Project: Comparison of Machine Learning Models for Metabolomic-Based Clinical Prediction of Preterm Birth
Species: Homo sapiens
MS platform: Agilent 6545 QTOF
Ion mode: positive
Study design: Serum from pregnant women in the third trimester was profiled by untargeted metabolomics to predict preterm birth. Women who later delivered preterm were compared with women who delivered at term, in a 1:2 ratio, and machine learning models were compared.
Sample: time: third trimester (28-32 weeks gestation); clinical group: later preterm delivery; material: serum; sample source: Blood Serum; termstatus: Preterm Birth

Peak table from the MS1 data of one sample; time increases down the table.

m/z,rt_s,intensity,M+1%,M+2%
509.845,596,1.5e3,59,-
501.332,596,7.2e2,54,-
365.192,596,5.6e2,-,-
373.236,596,9.7e2,-,-
724.487,597,1.2e3,28,-
315.194,597,7.3e2,-,-
718.528,597,5.2e2,-,-
489.338,598,2.2e3,-,-
546.354,598,1.2e3,-,-
317.207,598,6.5e2,-,-
648.931,598,5.8e2,-,-
310.156,598,2.0e3,19,24
651.409,598,1.4e3,69,-
630.399,598,5.4e2,-,-
70.991,598,1.1e3,-,-
101.950,598,1.1e3,-,-
194.593,598,8.7e2,-,-
568.335,598,6.0e2,-,-
185.588,599,1.7e3,27,-
299.161,599,1.0e3,-,-
215.106,599,8.5e2,-,-
269.136,599,5.2e2,-,-
370.257,599,2.5e3,18,-
331.187,599,2.2e3,21,-
629.396,599,2.1e3,-,-
161.096,599,1.1e3,-,-
157.083,599,8.4e2,-,-
393.157,599,8.2e2,-,-
626.918,599,6.6e2,-,-
332.221,599,6.1e2,-,-
209.117,599,5.2e2,-,-
206.101,599,7.9e2,-,-
487.832,600,1.6e3,21,-
142.976,600,9.9e2,-,-
519.985,600,5.9e2,-,-
479.820,600,5.5e2,-,-
570.354,600,1.0e3,33,-
629.898,600,1.4e3,-,-
107.967,600,6.1e2,-,-
269.208,601,1.5e3,-,-
627.420,601,5.1e2,-,-
479.318,601,7.3e2,-,-
437.211,601,6.8e2,-,-
476.273,602,3.1e3,20,-
305.207,602,4.7e2,-,-
246.623,602,1.7e3,27,-
498.254,602,5.4e2,-,-
488.333,602,1.0e3,-,-
491.312,602,1.0e3,-,-
607.383,603,2.8e3,-,-
495.292,603,1.4e3,23,-
605.406,603,6.4e2,-,-
468.798,603,2.4e3,36,-
429.141,603,6.6e2,-,-
457.305,604,7.7e2,-,-
674.502,604,5.0e2,-,-
465.819,604,1.5e3,48,-
235.167,604,6.4e2,-,-
257.150,604,5.0e2,-,-
327.192,604,1.6e3,-,-
604.905,604,9.2e2,-,-
505.309,604,6.0e2,89,-
329.207,605,2.3e3,25,-
279.194,605,1.0e3,-,-
607.885,605,1.7e3,47,-
680.461,605,1.1e3,-,-
331.223,605,5.5e2,-,-
437.211,605,5.2e2,-,-
583.345,605,5.1e2,-,-
297.647,606,1.0e3,-,-
276.633,606,8.8e2,-,-
313.670,606,5.6e2,-,-
580.290,606,1.5e3,-,-
295.642,606,9.7e2,-,-
525.297,606,8.9e2,40,-
526.302,606,8.4e2,-,-
280.170,606,7.3e2,-,-
523.296,606,6.8e2,-,-
596.390,606,4.8e2,59,-
762.977,607,1.1e3,105,-
468.263,607,1.0e3,-,-
595.255,607,7.0e2,-,-
522.795,607,6.2e2,54,-
765.986,607,3.3e3,76,-
524.298,607,1.4e3,59,-
962.591,607,1.2e3,45,-
534.292,607,9.9e2,-,-
808.474,607,8.6e2,79,-
913.604,607,8.1e2,55,-
654.295,607,5.3e2,-,-
799.980,607,5.2e2,96,-
297.146,607,2.7e3,-,-
298.144,607,1.3e3,-,-
526.804,607,4.9e2,-,-
597.280,608,1.0e3,-,-
790.994,608,6.0e2,71,-
581.294,608,5.1e2,-,-
540.319,608,1.3e3,35,-
296.145,608,8.3e2,-,-
521.329,608,7.8e2,-,-
